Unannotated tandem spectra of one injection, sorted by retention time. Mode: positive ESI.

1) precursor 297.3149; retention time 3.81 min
strong (>30%): 226.086 227.017 227.970
medium (5-30%): 56.937 69.029 72.964 73.991 87.079 92.111 95.102 96.947 98.992 111.124 225.214 229.992 245.047 280.293 284.002

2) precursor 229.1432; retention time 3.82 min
strong (>30%): 100.119 108.015
medium (5-30%): 54.945 56.971 67.077 68.925 83.058 88.035 95.056 96.924 101.027 109.041 110.962 114.076 115.111 122.998 151.073 173.095

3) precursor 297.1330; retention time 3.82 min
strong (>30%): 73.072 225.026 227.023
medium (5-30%): 57.010 69.009 71.044 74.964 81.041 83.066 85.067 90.977 93.027 97.075 226.040 229.083 280.941 283.070
weak (<5%): 111.052

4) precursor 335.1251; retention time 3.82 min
strong (>30%): 57.046 70.037 85.051 86.006 88.933 111.031 133.055 148.939 150.008 167.123 195.114 209.238 266.306 272.257 276.170 293.914 313.029 318.010

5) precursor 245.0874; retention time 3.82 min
strong (>30%): 54.952 84.109 144.902 160.928 162.952 203.973 217.008 222.077 227.189
medium (5-30%): 56.963 81.021 83.069 95.009 107.131 119.090 130.965 139.904 171.085

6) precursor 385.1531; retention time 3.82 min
strong (>30%): 111.051 129.070 147.042
medium (5-30%): 56.990 71.095 72.997 91.028 150.021 222.013 223.092 226.121 227.002 227.997 242.051 285.021 299.298 354.850 355.159

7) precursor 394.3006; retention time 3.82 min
strong (>30%): 95.022 209.121 265.131 272.870 376.107 377.307
medium (5-30%): 101.974 129.889 151.045 170.969 182.069 189.013 224.875 230.873 277.056 296.219 320.291 358.230

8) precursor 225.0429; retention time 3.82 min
strong (>30%): 54.974 83.085
medium (5-30%): 72.973 123.111 209.032
weak (<5%): 56.932 69.045 94.996 107.027

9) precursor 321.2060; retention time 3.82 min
strong (>30%): 98.945
medium (5-30%): 67.077 68.974 70.959 75.072 97.026 109.105 121.108 123.158 130.994 149.029 151.038 171.172 217.120 223.162 226.872 243.228 303.306

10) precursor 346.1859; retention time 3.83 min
strong (>30%): 108.072
medium (5-30%): 84.971 96.985 99.124 102.015 115.951 131.017 159.092 164.980 202.188 204.243 223.131 226.903 239.055 241.122 265.148 311.142 318.307

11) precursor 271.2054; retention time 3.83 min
strong (>30%): 83.095 88.025 99.026 130.066 142.084 228.871 253.179
medium (5-30%): 68.963 71.018 94.906 97.114 109.075 125.083 147.075 161.034 189.184 201.146 235.068

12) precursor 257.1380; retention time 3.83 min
strong (>30%): 56.966 108.075 121.984 136.095 142.149 211.108
medium (5-30%): 54.924 68.910 71.047 81.045 83.055 89.041 95.081 98.960 123.110 147.096 173.105 182.837

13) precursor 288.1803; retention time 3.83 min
strong (>30%): 56.979 91.020 99.069 121.109 271.131
medium (5-30%): 55.006 84.996 95.073 100.016 106.988 115.031 117.137 135.164 147.037 148.897 179.080 211.108 217.120

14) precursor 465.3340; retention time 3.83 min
strong (>30%): 178.985 223.162 361.788 363.118
medium (5-30%): 135.031 148.908 162.014 168.985 225.121 229.081 327.101 332.204 337.093 344.858 357.016 362.769 393.023 432.922

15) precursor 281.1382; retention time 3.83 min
strong (>30%): 73.051 91.011 264.875 267.005
medium (5-30%): 54.948 56.961 69.026 70.966 83.027 85.095 107.025 108.995 111.103 136.970 148.964 150.058 150.927 265.201

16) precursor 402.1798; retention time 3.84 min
strong (>30%): 99.056 221.084 222.050 225.060 226.059 239.025 240.008 295.093 296.180 300.035
medium (5-30%): 72.954 99.987 148.999 166.988 168.027 171.052 299.150 314.072

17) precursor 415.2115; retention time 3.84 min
strong (>30%): 119.034 120.079
medium (5-30%): 73.089 91.061 129.078 134.969 340.393 345.339 345.706 346.029 355.929
weak (<5%): 83.016 100.895 136.034 202.008 327.181 344.927 398.096

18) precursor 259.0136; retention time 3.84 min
strong (>30%): 56.891 68.990 83.030 85.959 101.105 109.058 111.051 129.006 158.963 166.980 213.074 214.908
medium (5-30%): 84.958 149.062 156.875 173.185 174.892 215.268

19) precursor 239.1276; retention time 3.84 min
strong (>30%): 72.983 91.080 221.107
medium (5-30%): 56.983 58.983 80.991 91.937 97.084 104.984 109.010 111.093 121.034 123.063 137.115 148.972 163.022 193.091 196.969

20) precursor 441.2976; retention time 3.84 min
strong (>30%): 98.993
medium (5-30%): 181.133 352.006 352.333 423.279
weak (<5%): 123.141 315.178

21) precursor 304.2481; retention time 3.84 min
strong (>30%): 68.948 112.994
medium (5-30%): 56.904 71.078 99.075 123.132 125.011 143.166 148.037 163.058 169.117 198.139 199.197 215.118 233.020 269.025 285.943 286.971

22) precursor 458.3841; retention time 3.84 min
strong (>30%): 127.108 199.172 203.117
medium (5-30%): 56.939 86.059 88.104 114.067 138.945 153.075 180.978 185.072 187.005 330.692 333.111 339.077 372.220 377.297 441.008

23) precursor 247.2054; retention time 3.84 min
strong (>30%): 56.939 135.095 144.933 223.932 229.099
medium (5-30%): 54.932 58.938 68.951 95.067 109.023 115.092 120.992 123.025 147.069 148.872 162.922 176.831 219.077

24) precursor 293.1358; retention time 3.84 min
strong (>30%): 101.037
medium (5-30%): 57.034 58.986 82.994 94.989 110.989 123.065 149.054 275.202
weak (<5%): 121.159 202.214 219.142

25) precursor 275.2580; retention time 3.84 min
strong (>30%): 56.953 85.116 107.094 108.992 122.961 136.898 149.087 257.197
medium (5-30%): 71.055 88.991 104.978 144.927 163.146 173.123 189.055 198.975 228.779 229.279

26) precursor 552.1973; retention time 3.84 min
strong (>30%): 221.014 223.056 226.939 239.069 240.187 241.033 300.971 371.142
medium (5-30%): 149.021 167.075 221.948 224.894 225.232 295.038 296.289 297.204 299.016 369.035

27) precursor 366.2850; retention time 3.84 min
strong (>30%): 56.947 58.928 101.113
medium (5-30%): 98.978 99.863 113.153 115.110 131.026 132.059 135.059 157.143 193.198 194.791 202.077 227.814 235.096 348.146 350.169

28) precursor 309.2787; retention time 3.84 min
strong (>30%): 58.952
medium (5-30%): 57.025 116.986 123.035 291.234

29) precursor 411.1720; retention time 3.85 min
strong (>30%): 326.955 327.334 369.121
medium (5-30%): 68.975 165.138 177.010 183.204 185.118 205.089 230.901 239.172 272.880 317.023 350.793 354.220 360.881 366.919 394.771

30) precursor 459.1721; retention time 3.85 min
strong (>30%): 358.941 429.126
medium (5-30%): 73.037 91.005 149.027 167.031 341.086
weak (<5%): 225.018

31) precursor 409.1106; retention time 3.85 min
strong (>30%): 100.928 272.048
medium (5-30%): 99.958 124.002 126.978 141.032 170.221 177.027 206.814 208.075 228.801 229.116 230.094 260.896 270.890 303.910 364.065 392.455

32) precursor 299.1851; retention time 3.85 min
strong (>30%): 57.035 83.090 227.092 229.006 280.731 281.106 283.033
medium (5-30%): 55.052 66.948 71.065 72.972 94.901 99.085 101.078 110.961 123.148 263.151 285.078

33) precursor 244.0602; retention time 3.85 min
strong (>30%): 54.905 83.042 159.950
medium (5-30%): 72.982 85.016 111.974 129.884 169.962 188.039 215.863 226.114
weak (<5%): 58.008 68.945 162.010 233.977

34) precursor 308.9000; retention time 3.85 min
strong (>30%): 58.910
medium (5-30%): 56.913 112.925 117.102 122.983 207.229 290.959
weak (<5%): 150.873 164.884 212.796 248.947 263.154 272.822

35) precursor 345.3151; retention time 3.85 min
strong (>30%): 204.139 222.024
medium (5-30%): 56.959 69.025 95.080 99.014 102.023 111.073 119.111 120.985 123.008 135.062 163.030 173.160 229.258 238.987 327.235 328.168

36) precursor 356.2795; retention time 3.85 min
strong (>30%): 72.983 73.951 91.033 285.082 286.036
medium (5-30%): 88.045 91.967 123.104 161.029 209.162 227.120 236.959 249.110 253.074 268.854 269.950 321.183 339.155

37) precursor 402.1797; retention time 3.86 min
strong (>30%): 71.032 91.038 148.970 168.015 223.065 224.037 225.008 226.016 227.024 227.988 240.059 241.210 297.152 298.151 301.867
medium (5-30%): 72.947 222.171 241.870

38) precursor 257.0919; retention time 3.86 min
strong (>30%): 56.954 95.096 108.070 135.979 183.021 211.173
medium (5-30%): 54.977 68.970 70.936 81.093 121.130 121.992 141.013 142.080 175.048 187.101 199.070 239.238

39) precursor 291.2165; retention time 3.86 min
strong (>30%): 56.922 121.057
medium (5-30%): 58.958 94.979 96.893 101.038 105.063 109.060 123.056 137.074 148.988 161.083 175.061 189.209 197.068 213.055 231.105 273.200

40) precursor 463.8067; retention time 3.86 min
strong (>30%): 360.987 431.015
medium (5-30%): 73.083 91.066 148.954 166.945 223.126 342.998 358.943 360.131 407.687 408.107 425.497
weak (<5%): 169.078 224.993 426.015 430.213 447.163

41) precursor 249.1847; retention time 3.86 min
strong (>30%): 81.060 101.025 104.968 160.080 232.004
medium (5-30%): 44.936 79.089 87.021 90.948 98.959 118.065 119.022 150.083 160.915 175.909 191.138 204.198 228.863

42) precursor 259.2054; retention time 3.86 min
strong (>30%): 68.934 71.041 86.063 99.028 111.013 128.968 158.953 161.013 166.904 175.047 212.950 215.128 241.090
medium (5-30%): 54.968 82.980 189.235 199.062 214.777

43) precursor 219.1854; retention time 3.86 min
strong (>30%): 95.049 140.936
medium (5-30%): 76.992 105.027

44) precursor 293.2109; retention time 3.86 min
strong (>30%): 100.971
medium (5-30%): 57.005 58.936 81.018 96.992 105.035 109.020 111.012 121.136 122.986 135.106 139.141 149.077 162.930 233.120 257.225 275.232
weak (<5%): 85.993

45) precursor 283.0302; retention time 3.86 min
strong (>30%): 62.944 88.061 99.045 142.081 143.100 144.067 160.021 216.034 268.941
medium (5-30%): 56.968 71.010 85.019 88.937 95.103 97.049 160.997 227.065 270.937

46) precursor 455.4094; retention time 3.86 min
strong (>30%): 135.160 149.139 213.161 230.776 231.109
medium (5-30%): 86.065 140.837 163.064 171.207 173.095 204.962 242.831 247.171 251.147 299.129 322.798 339.282 437.152

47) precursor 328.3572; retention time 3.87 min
strong (>30%): 221.037 239.103
medium (5-30%): 73.071 91.006 99.024 225.083 234.258
weak (<5%): 56.933 70.963 82.978 226.918 233.838

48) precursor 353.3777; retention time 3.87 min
strong (>30%): 56.952 99.086 99.992 335.353 353.382
medium (5-30%): 83.056 85.064 111.099 122.986 124.962 137.024 217.207 229.926 247.042 283.111 287.064 316.815 317.312

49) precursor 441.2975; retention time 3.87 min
strong (>30%): 99.031 353.197
medium (5-30%): 58.897 100.107 116.982 203.148 223.072 317.090 365.244 371.057 424.922
weak (<5%): 147.153 153.010 180.809 327.257 364.287 410.794

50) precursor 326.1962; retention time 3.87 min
strong (>30%): 56.931 58.915 117.146
medium (5-30%): 44.972 70.943 84.939 88.050 89.090 94.935 99.112 121.073 123.120 137.097 142.175 165.018 183.058 225.032 281.114

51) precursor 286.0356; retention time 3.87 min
strong (>30%): 56.946 83.115 85.108 86.090 97.088 120.900 144.913 153.095 161.010 162.853 216.884 219.044 269.794
medium (5-30%): 71.080 109.129 125.045 200.988 263.091

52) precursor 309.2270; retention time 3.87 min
strong (>30%): 221.050 225.075 238.969
medium (5-30%): 73.014 91.102 227.005
weak (<5%): 57.004 69.034

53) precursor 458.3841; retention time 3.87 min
strong (>30%): 148.942 166.985 221.071 224.927 239.138 298.965
medium (5-30%): 73.000 90.980 182.022 227.103 280.952 285.005 294.935 295.274 313.200 369.025 369.385
weak (<5%): 209.231

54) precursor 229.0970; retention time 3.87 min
strong (>30%): 57.027 69.971 100.048 101.086 108.027 109.078 114.082 184.065 202.088 212.028
medium (5-30%): 68.891 72.030 86.089 91.067 97.032 113.152 114.884 137.174

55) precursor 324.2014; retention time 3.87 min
strong (>30%): 58.938 114.988 307.313
medium (5-30%): 84.944 96.996 98.935 122.933 123.843 129.884 141.931 175.016 179.999 213.163 217.152 235.787 237.158 263.176 288.092

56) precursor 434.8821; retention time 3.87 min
strong (>30%): 65.057 98.970 200.789 210.129 253.795 257.168 320.359 332.011 340.270 364.839 367.887 389.907
medium (5-30%): 151.043 169.031 214.925 323.263 350.068 378.180

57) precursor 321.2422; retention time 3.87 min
strong (>30%): 98.986 121.014
medium (5-30%): 57.013 68.946 85.055 88.962 97.050 101.128 148.890 170.951 191.067 198.824 235.054 243.073 263.050 275.068 285.225 303.084

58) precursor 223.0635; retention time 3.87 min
strong (>30%): 54.925 81.039 104.993
medium (5-30%): 56.980 78.950 146.954
weak (<5%): 68.966 208.944

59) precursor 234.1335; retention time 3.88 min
strong (>30%): 111.040 155.015 173.080 217.099
medium (5-30%): 44.906 54.952 58.916 70.980 82.964 89.097 101.011 109.016 121.955 129.004 147.094 148.153 198.929 215.979

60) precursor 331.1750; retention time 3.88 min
strong (>30%): 98.992 107.990
medium (5-30%): 54.984 72.984 91.061 116.969 177.035 229.114 271.088 313.026

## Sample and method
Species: Homo sapiens
MS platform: Orbitrap Eclipse
Preparation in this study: NIST SRM 1950 plasma lipid extract, capillary nanoLC, nanoelectrospray, Orbitrap Eclipse; data-dependent MS/MS acquired in Orbitrap or linear ion trap.
Study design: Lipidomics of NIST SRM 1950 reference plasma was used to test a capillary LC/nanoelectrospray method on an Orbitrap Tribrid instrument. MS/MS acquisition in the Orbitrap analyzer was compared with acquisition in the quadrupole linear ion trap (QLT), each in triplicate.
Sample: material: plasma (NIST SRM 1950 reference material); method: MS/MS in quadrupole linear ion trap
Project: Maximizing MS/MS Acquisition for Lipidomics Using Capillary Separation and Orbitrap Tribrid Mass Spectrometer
